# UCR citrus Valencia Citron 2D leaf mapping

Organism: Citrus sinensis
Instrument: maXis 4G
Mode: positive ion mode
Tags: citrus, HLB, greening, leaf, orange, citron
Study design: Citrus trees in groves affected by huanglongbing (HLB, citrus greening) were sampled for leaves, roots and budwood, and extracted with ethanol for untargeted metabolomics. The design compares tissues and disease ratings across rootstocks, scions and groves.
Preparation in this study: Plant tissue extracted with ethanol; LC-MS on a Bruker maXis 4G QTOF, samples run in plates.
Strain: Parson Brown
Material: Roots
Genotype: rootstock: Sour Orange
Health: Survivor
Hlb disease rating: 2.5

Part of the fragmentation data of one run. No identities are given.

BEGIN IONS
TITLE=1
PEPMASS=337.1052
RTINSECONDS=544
337.1028 100
229.0910 15
107.0867 15
200.9528 14
304.0604 13
303.0670 11
327.8824 11
195.1382 11
285.1344 11
315.1093 11
215.0687 9
323.9383 9
189.1190 9
161.1363 8
END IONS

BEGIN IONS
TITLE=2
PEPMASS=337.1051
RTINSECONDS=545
337.1036 100
195.0579 27
159.0393 16
203.1787 14
187.0404 13
152.0287 11
229.0878 11
271.0597 10
280.1706 10
135.1205 10
297.1053 10
131.0838 9
259.9566 9
290.8879 9
END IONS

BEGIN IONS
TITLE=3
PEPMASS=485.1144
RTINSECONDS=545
485.1139 100
243.1018 6
339.2954 4
229.0888 4
245.1193 3
259.0978 3
223.0619 3
431.1546 3
225.0563 3
340.2960 3
230.9302 2
244.0619 2
256.0700 2
200.1153 2
END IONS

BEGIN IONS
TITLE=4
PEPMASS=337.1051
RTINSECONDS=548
177.0470 100
318.6948 85
229.0897 76
285.0722 62
195.0620 59
276.9209 59
303.9666 59
172.0760 53
161.1265 52
281.0732 52
306.9312 52
333.0806 45
315.1776 43
319.1919 43
END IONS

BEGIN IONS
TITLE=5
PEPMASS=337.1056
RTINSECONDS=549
337.1086 100
296.1540 13
197.1411 11
303.0495 10
280.0222 10
94.0729 10
187.0409 9
159.0472 9
189.0564 9
333.1965 9
151.1479 8
309.9133 8
245.0997 8
287.9998 8
END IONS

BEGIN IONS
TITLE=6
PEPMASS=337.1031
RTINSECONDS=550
337.1055 100
229.0867 19
163.1507 18
298.2094 17
316.1202 17
335.2157 16
194.9059 15
152.0366 14
245.1899 13
305.0866 13
280.9130 12
232.0831 12
306.2018 11
243.1036 10
END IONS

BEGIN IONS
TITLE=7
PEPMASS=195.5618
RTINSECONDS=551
170.0440 100
161.0359 91
193.0563 54
179.0480 31
174.9774 16
184.0538 14
183.0816 12
182.0622 12
174.8942 11
178.9839 10
175.0466 9
184.1916 8
133.0359 8
153.0726 8
END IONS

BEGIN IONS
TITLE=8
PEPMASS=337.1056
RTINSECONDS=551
337.1029 100
287.0729 15
163.1523 13
323.8667 13
81.0610 12
159.0429 11
178.0520 11
203.0228 10
335.0739 10
129.0705 10
277.2176 10
134.0750 10
236.0637 9
301.0049 9
END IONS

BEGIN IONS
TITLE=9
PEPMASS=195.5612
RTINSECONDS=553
161.0376 100
170.0428 85
193.0583 54
173.0433 40
172.0439 31
152.0307 23
185.0652 18
133.0417 18
186.0523 17
179.0409 17
142.0484 16
192.1337 16
192.9915 16
175.9627 13
END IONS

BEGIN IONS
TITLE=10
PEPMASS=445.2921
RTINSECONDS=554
445.2927 100
343.2218 22
344.2361 9
201.1637 9
133.1029 8
161.1338 7
303.0556 6
173.1377 5
433.9522 5
443.3648 5
159.0395 5
271.9302 5
427.4135 5
375.1378 4
END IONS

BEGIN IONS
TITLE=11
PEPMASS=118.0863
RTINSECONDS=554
118.0860 100
97.9909 5
END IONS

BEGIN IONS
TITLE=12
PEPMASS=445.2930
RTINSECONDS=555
445.2896 100
343.2209 29
443.3841 13
241.1579 12
195.0507 11
344.2280 10
241.2124 10
161.1372 9
403.1885 8
234.0936 6
158.0695 6
202.1667 6
349.1812 6
265.0268 6
END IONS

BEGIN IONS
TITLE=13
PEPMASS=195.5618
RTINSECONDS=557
170.0436 100
193.0573 61
179.0465 40
161.0366 30
174.9701 10
128.0617 9
157.0646 9
116.9709 9
138.0324 8
182.0579 8
170.2132 8
174.0578 8
184.0522 8
149.0133 7
END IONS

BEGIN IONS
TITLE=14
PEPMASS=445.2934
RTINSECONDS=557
403.1884 100
241.2183 94
445.2977 23
336.1318 21
334.1165 19
404.1916 18
343.2289 18
335.1292 15
242.2189 13
308.0988 11
183.1783 8
299.0878 7
283.0978 7
378.1188 7
END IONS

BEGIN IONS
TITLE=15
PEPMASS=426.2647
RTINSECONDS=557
313.1447 100
381.2088 70
314.1482 32
257.0846 17
271.0969 14
382.2110 11
201.0548 11
229.0877 8
215.0364 8
243.0986 8
253.0829 6
315.1458 6
281.2001 6
243.0683 5
END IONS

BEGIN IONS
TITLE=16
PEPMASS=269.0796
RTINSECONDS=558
212.0731 100
203.0646 59
215.0769 42
217.0713 29
226.0827 25
194.0594 25
235.0788 21
212.1501 19
155.0233 18
211.2248 16
233.0694 16
228.0152 15
206.0561 15
213.1436 15
END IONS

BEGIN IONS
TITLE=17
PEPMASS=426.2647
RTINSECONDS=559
313.1432 100
381.2063 41
314.1463 20
271.0965 12
382.2069 10
257.0820 10
161.1314 5
215.0687 4
169.1046 4
259.0973 3
229.0855 3
201.0497 3
187.0387 3
243.1023 3
END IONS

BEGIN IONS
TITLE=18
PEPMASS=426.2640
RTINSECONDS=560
313.1441 100
381.2068 47
257.0804 19
271.0974 16
314.1487 14
382.2153 7
258.0806 6
229.0849 5
151.0394 5
203.0284 5
381.1562 4
215.0708 4
229.0513 3
269.1190 3
END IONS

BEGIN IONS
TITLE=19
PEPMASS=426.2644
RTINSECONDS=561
313.1434 100
381.2068 56
314.1474 35
257.0791 19
383.2101 7
245.0875 7
382.2043 7
258.0852 6
173.0620 6
229.0514 5
381.2485 5
340.0967 5
202.1662 5
177.1545 5
END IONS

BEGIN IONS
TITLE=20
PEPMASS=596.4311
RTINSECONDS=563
596.4261 100
537.3954 18
83.0498 6
135.1156 6
555.3994 5
159.1165 5
338.1044 5
435.3294 5
185.1337 4
281.1897 4
337.1066 4
215.1469 3
310.1058 3
538.4003 3
END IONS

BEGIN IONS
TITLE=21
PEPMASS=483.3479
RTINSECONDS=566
483.3539 100
363.2686 89
480.3618 49
175.1134 48
133.1005 46
465.3309 43
135.1166 34
201.1593 31
364.2688 30
189.1617 29
161.0938 28
296.2460 26
175.1467 22
147.1207 22
END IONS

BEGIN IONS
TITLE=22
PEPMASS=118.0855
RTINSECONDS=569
118.0854 100
105.5347 8
END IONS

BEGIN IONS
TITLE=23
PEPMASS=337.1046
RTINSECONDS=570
337.1066 100
307.6737 12
233.0739 11
251.1890 10
202.0839 9
315.1095 9
324.2108 9
308.7118 9
175.1481 8
151.1130 8
238.0866 8
299.1694 8
172.0367 7
177.0454 7
END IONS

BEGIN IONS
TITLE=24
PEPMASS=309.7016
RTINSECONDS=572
295.6912 100
286.6877 46
298.1912 43
266.0717 26
298.7047 26
296.2032 21
269.0833 18
239.1569 18
307.2017 16
251.0626 15
267.0577 14
107.0127 14
197.0482 14
296.1212 13
END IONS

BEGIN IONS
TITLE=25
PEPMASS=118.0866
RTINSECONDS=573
118.0841 100
115.0035 5
94.9334 4
END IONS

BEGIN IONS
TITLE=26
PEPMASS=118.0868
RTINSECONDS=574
118.0870 100
106.0320 9
END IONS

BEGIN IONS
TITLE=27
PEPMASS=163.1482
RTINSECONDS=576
163.1465 100
81.0706 24
107.0844 15
128.0620 8
END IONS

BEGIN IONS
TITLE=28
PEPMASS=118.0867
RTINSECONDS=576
118.0864 100
117.9760 11
117.0691 9
116.9750 8
117.9546 7
118.1201 6
116.9006 6
END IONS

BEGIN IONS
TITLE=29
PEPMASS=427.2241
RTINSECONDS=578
427.2247 100
425.3799 27
287.2367 21
407.3606 9
215.1788 9
269.2271 8
81.0690 7
135.1162 7
229.1948 6
111.1184 6
247.1996 5
325.2828 5
139.1468 5
83.0876 5
END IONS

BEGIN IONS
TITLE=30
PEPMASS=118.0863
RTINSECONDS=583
118.0867 100
116.9727 28
117.9605 8
117.9728 7
118.1185 7
END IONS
